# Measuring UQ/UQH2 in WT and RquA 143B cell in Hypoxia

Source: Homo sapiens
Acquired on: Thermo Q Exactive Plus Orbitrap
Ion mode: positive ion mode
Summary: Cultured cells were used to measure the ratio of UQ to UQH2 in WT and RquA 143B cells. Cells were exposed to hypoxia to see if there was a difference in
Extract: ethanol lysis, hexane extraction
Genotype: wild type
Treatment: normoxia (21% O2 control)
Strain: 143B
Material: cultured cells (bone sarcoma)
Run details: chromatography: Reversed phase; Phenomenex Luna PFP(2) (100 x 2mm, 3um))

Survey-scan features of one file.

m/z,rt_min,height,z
936.556,0.55,9.5e4,-
728.532,0.55,4.8e4,-
918.597,0.55,5.8e4,-
932.585,0.55,5.3e4,-
852.478,0.55,1.3e5,-
917.641,0.55,5.9e4,-
853.473,0.56,1.3e5,1
798.598,0.56,1.1e5,-
876.502,0.56,4.7e4,-
930.646,0.56,4.9e4,-
948.584,0.56,6.9e4,-
989.580,0.56,5.2e4,-
950.595,0.56,7.4e4,-
921.570,0.56,6.0e4,-
909.552,0.56,4.6e4,1
965.562,0.57,9.0e4,-
938.564,0.57,6.8e4,-
924.575,0.57,4.5e4,-
936.564,0.57,1.2e5,-
935.557,0.57,1.1e5,-
920.587,0.57,5.6e4,-
862.632,0.57,4.3e4,-
961.575,0.57,1.2e5,-
949.583,0.57,7.7e4,-
799.548,0.58,7.0e4,-
922.587,0.58,5.5e4,-
937.564,0.58,1.0e5,-
824.598,0.58,6.3e4,-
923.580,0.58,5.8e4,-
910.546,0.58,4.4e4,-
604.535,0.58,4.4e4,-
907.551,0.58,4.3e4,-
950.584,0.58,6.7e4,-
990.585,0.58,4.3e4,-
909.558,0.58,4.9e4,-
906.563,0.59,4.5e4,-
917.615,0.59,4.4e4,-
933.570,0.59,7.1e4,-
939.557,0.59,4.8e4,-
825.590,0.59,4.7e4,-
851.640,0.59,4.4e4,-
920.573,0.59,4.6e4,-
604.608,0.59,5.0e4,-
944.612,0.60,7.7e4,1
853.094,0.60,5.0e4,-
930.608,0.60,4.3e4,-
840.568,0.60,6.2e4,-
919.577,0.60,4.6e4,-
851.631,0.60,4.5e4,-
878.659,0.60,5.3e4,-
922.576,0.60,4.6e4,-
887.558,0.60,4.4e4,-
918.593,0.61,5.7e4,-
840.580,0.61,5.3e4,-
928.615,0.61,5.0e4,-
863.650,0.61,4.6e4,-
824.590,0.61,8.5e4,-
930.617,0.61,4.9e4,-
781.573,0.62,1.1e5,-
935.561,0.62,9.0e4,-
786.298,0.62,8.1e4,-
606.550,0.62,5.3e4,-
846.090,0.62,4.9e4,-
859.580,0.62,4.5e4,-
932.586,0.62,4.4e4,-
986.593,0.62,4.3e4,-
844.555,0.62,5.8e4,-
804.577,0.62,4.3e4,-
807.593,0.62,6.4e4,-
860.499,0.63,5.7e4,-
741.554,0.63,5.1e4,-
705.580,0.63,1.1e5,-
920.583,0.63,5.0e4,-
845.590,0.63,6.9e4,-
728.540,0.63,5.4e4,-
858.603,0.63,5.0e4,-
904.578,0.63,5.0e4,-
789.052,0.64,6.3e4,-
765.595,0.64,5.8e4,-
760.215,0.64,9.9e4,-
802.607,0.64,7.2e4,-
906.564,0.64,4.9e4,-
943.638,0.64,7.6e4,-
965.568,0.64,5.5e4,-
807.611,0.64,7.8e4,-
981.580,0.64,5.1e4,-
835.606,0.64,1.5e5,-
778.564,0.64,1.0e5,-
786.900,0.64,7.3e4,-
759.063,0.64,5.9e4,-
816.570,0.64,4.3e4,-
824.612,0.65,9.5e4,-
691.544,0.65,6.6e4,-
717.558,0.65,7.6e4,-
738.544,0.65,1.3e5,-
760.130,0.65,4.9e4,-
862.648,0.65,1.0e5,-
760.055,0.65,7.7e4,-
720.855,0.65,5.0e4,-
604.615,0.65,4.8e4,-
695.565,0.65,4.4e4,-
779.555,0.66,1.8e5,-
786.899,0.66,7.2e4,-
801.054,0.66,6.2e4,-
887.555,0.66,5.4e4,-
708.550,0.66,9.5e4,-
651.534,0.66,8.1e4,1
739.546,0.66,6.6e4,-
765.574,0.66,6.1e4,-
979.583,0.66,4.9e4,-
802.614,0.66,8.8e4,-
844.547,0.66,7.1e4,1
780.055,0.66,1.6e5,-
605.538,0.66,1.0e5,-
767.053,0.66,9.1e4,-
775.042,0.66,5.6e4,-
601.335,0.67,6.6e4,-
876.508,0.67,5.7e4,-
805.562,0.67,5.4e4,-
702.541,0.67,5.5e4,-
782.050,0.67,4.3e4,-
647.458,0.68,1.1e5,1
680.490,0.68,5.4e4,-
850.466,0.68,1.5e5,-
807.596,0.68,5.7e4,-
787.063,0.68,4.6e4,-
781.052,0.68,9.0e4,-
793.065,0.68,9.0e4,-
773.066,0.68,8.8e4,-
851.484,0.68,6.9e4,-
788.033,0.68,1.1e5,-
852.463,0.68,8.1e4,-
768.044,0.68,5.9e4,-
888.649,0.69,5.7e4,-
796.058,0.69,4.8e4,-
887.551,0.69,4.6e4,-
611.600,0.69,4.6e4,-
614.620,0.69,1.2e5,1
863.643,0.69,6.0e4,-
794.059,0.69,5.1e4,-
789.052,0.69,5.0e4,-
917.670,0.70,1.4e5,1
865.645,0.70,1.2e5,1
844.538,0.70,1.1e5,-
860.488,0.70,1.1e5,-
734.353,0.70,5.0e4,-
601.522,0.70,6.3e4,-
799.548,0.70,4.4e4,-
884.590,0.70,4.5e4,-
727.555,0.71,8.2e4,-
862.628,0.71,5.9e4,-
846.527,0.71,4.7e4,-
785.080,0.71,7.8e4,-
959.613,0.71,6.3e4,-
845.545,0.71,5.7e4,-
869.552,0.71,5.1e4,-
971.605,0.71,5.0e4,-
781.061,0.71,5.0e4,-
867.544,0.71,1.1e5,-
772.077,0.71,9.5e4,-
828.557,0.71,9.0e4,-
951.598,0.71,4.6e4,-
935.634,0.71,1.9e5,-
866.524,0.71,1.5e5,-
809.085,0.71,1.3e5,-
753.560,0.71,1.3e5,-
913.646,0.71,1.1e5,-
868.537,0.71,1.0e5,-
790.079,0.71,7.3e4,-
961.627,0.71,5.9e4,-
912.540,0.71,5.8e4,-
788.071,0.71,5.8e4,-
750.069,0.71,5.3e4,-
763.067,0.71,1.7e5,-
858.604,0.71,1.4e5,1
775.073,0.71,7.3e4,-
795.070,0.71,5.7e4,-
799.559,0.71,5.6e4,-
857.576,0.71,4.7e4,-
808.079,0.71,4.4e4,-
885.549,0.72,1.0e5,-
782.270,0.72,9.6e4,-
856.589,0.72,9.6e4,-
976.489,0.72,8.7e4,-
829.567,0.72,7.9e4,2
817.060,0.72,7.1e4,-
861.631,0.72,7.0e4,-
601.083,0.72,6.9e4,-
762.057,0.72,6.2e4,-
901.572,0.72,6.1e4,-
851.058,0.72,4.7e4,-
934.533,0.72,4.6e4,-
749.057,0.72,4.4e4,-
902.568,0.72,1.3e5,-
784.053,0.72,1.3e5,-
853.557,0.72,1.2e5,1
830.571,0.72,9.7e4,1
782.329,0.72,9.0e4,-
802.563,0.72,8.8e4,-
623.319,0.72,6.3e4,-
